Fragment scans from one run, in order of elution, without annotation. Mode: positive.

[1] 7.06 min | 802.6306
strong (>30%): 357.2834
medium (5-30%): 95.0868 375.2936 109.1027 81.0710 410.3318 107.0871 339.2724 135.1189 133.1032 93.0713 121.1030 215.1826 147.1188 119.0877 149.1349 105.0713 175.1510

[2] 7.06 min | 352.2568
strong (>30%): 334.2458 124.0081 352.2558 81.0711 105.9972
medium (5-30%): 95.0868 67.0553 69.0709 57.0709 83.0867 252.2719 109.1028 55.0553 97.1025 70.0662 123.1187 182.9719 151.0416

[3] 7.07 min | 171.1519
strong (>30%): 171.1516 72.0454 89.0722 83.0867
medium (5-30%): 55.0553 100.1134

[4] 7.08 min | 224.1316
strong (>30%): 224.1312 93.0712 165.0570
medium (5-30%): 113.9654 121.0665 79.0553 91.0555 58.0662 141.9608 159.9712 119.0509 60.0818 131.9758 155.9768 97.9701 56.9432
weak (<5%): 95.0504 200.9750

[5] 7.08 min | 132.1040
strong (>30%): 86.0976
medium (5-30%): 88.0055 89.0032 97.0109 69.0710
weak (<5%): 115.9657 98.0086

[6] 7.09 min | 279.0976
strong (>30%): 279.0971 149.0254 219.0602 201.0491
medium (5-30%): 81.0709 95.0866 67.0552 173.0532
weak (<5%): 95.0060 186.8325 266.7674

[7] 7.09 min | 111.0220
strong (>30%): 88.0055 97.0109
medium (5-30%): 70.0662 87.0051 79.0000
weak (<5%): 83.0614

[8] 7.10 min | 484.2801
strong (>30%): 151.0775
medium (5-30%): 126.0238 191.1093 95.0869 123.0823 175.1144 359.2623 69.0709 81.0710
weak (<5%): 205.1252 93.0712 67.0552

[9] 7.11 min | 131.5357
strong (>30%): 86.0976 88.0055
medium (5-30%): 97.0109 115.9658 69.0709
weak (<5%): 78.9999

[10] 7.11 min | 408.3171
strong (>30%): 149.0983
medium (5-30%): 373.2783 355.2676 93.0711 189.1297 151.0773 121.1036 81.0711 337.2542
weak (<5%): 95.0867 249.1332 145.1031

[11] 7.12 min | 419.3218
strong (>30%): 71.0866 149.0255 85.1024 57.0710
medium (5-30%): 149.0988 126.9610 269.1646 109.1029

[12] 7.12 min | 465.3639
strong (>30%): 151.0776 191.1095
medium (5-30%): 95.0869 149.0983 205.1252 177.0933 109.1027 150.1022 429.3415 123.0824 81.0710 137.1346 55.0552 183.1405 107.0874 67.0554
weak (<5%): 121.1028 410.7526

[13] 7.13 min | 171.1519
strong (>30%): 89.0722 171.1516 72.0455
medium (5-30%): 83.0867 55.0553 100.1136

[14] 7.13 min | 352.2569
strong (>30%): 334.2458 124.0081 352.2563 95.0869
medium (5-30%): 105.9973 81.0710 67.0552 69.0708 55.0553 83.0868 70.0662 57.0710 252.2728 109.1026 274.0951 71.0864 97.1028 79.0554

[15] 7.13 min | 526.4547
strong (>30%): 149.0983
medium (5-30%): 197.0842 427.3640 81.0710 95.0870 88.0406 341.3095 69.0710
weak (<5%): 409.3507 93.0715

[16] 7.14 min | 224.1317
strong (>30%): 224.1313 93.0712 165.0569 113.9654
medium (5-30%): 79.0554 121.0666 58.0662 159.9714 91.0555 141.9606 97.9700 60.0818 155.9770 56.9433 119.0505 131.9761 72.9382 200.9752

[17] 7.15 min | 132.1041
strong (>30%): 86.0976 88.0055
medium (5-30%): 89.0032 97.0110 98.0087 115.9658 69.0707

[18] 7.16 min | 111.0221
strong (>30%): 88.0055 97.0109
medium (5-30%): 70.0661 78.9998 87.0052
weak (<5%): 89.0034

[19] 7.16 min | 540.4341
strong (>30%): 179.0731 165.0937 81.0710
medium (5-30%): 149.0983 441.3429 95.0869 69.0709 423.3319 203.1096 385.2777 67.0553 133.1025 109.1027 151.0773 123.0818 126.0238 459.3518 186.1598

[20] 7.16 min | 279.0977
strong (>30%): 279.0972 219.0601 149.0254
medium (5-30%): 201.0494 81.0709 95.0869
weak (<5%): 67.0553 173.0540 266.7349 234.1963 245.9869 57.0710 94.0877 171.0377 103.8773

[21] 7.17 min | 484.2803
strong (>30%): 151.0776 126.0238
medium (5-30%): 191.1093 359.2635 95.0868 123.0820 175.1143 346.2086 67.0554 466.2690 69.0709
weak (<5%): 177.0943 108.0132

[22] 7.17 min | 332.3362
strong (>30%): 332.3355 91.0555 58.0662
medium (5-30%): 240.2717

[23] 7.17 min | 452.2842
strong (>30%): 311.2619
medium (5-30%): 62.0611 95.0868 83.0867 55.0553 67.0553 93.0714 69.0709 81.0712 109.1029 104.1089 107.0870 57.0708 280.2684 97.1025 125.0013 98.9856 86.0978

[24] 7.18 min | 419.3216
strong (>30%): 71.0866 149.0257 85.1024 57.0709
medium (5-30%): 149.0980 95.0870
weak (<5%): 87.8642 93.0705 124.9840

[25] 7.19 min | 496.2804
strong (>30%): 126.0239 165.0936 137.0619 496.2783 177.0933 179.0729 191.1093 81.0711
medium (5-30%): 95.0870 175.1146 104.1086 184.0759 69.0710 109.1028 360.2251 149.0982 203.1098 86.0975

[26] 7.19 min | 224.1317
strong (>30%): 224.1312 93.0712 165.0569 113.9654
medium (5-30%): 121.0665 79.0553 141.9607 159.9715 91.0556 58.0662 97.9703 119.0508 131.9759 60.0818 155.9766 72.9382 56.9433 200.9751

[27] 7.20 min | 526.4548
strong (>30%): 149.0983
medium (5-30%): 197.0839 427.3618 81.0711 341.3100
weak (<5%): 95.0867 409.3541 93.0712 88.0405

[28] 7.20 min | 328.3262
strong (>30%): 310.3147
medium (5-30%): 56.0505 55.0554 280.3041 81.0710 292.3040 67.0554 95.0867 93.0713 57.0709 69.0708 83.0866
weak (<5%): 97.1026

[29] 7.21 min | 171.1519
strong (>30%): 171.1516 72.0454 89.0722 83.0866
medium (5-30%): 55.0553

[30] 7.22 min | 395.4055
strong (>30%): 395.4051 84.0820 58.0662 123.1187
medium (5-30%): 81.0710 256.2674 378.3785
weak (<5%): 95.0869 322.3147 271.1237 57.0709

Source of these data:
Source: Mus musculus
MS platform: Q Exactive
Dataset: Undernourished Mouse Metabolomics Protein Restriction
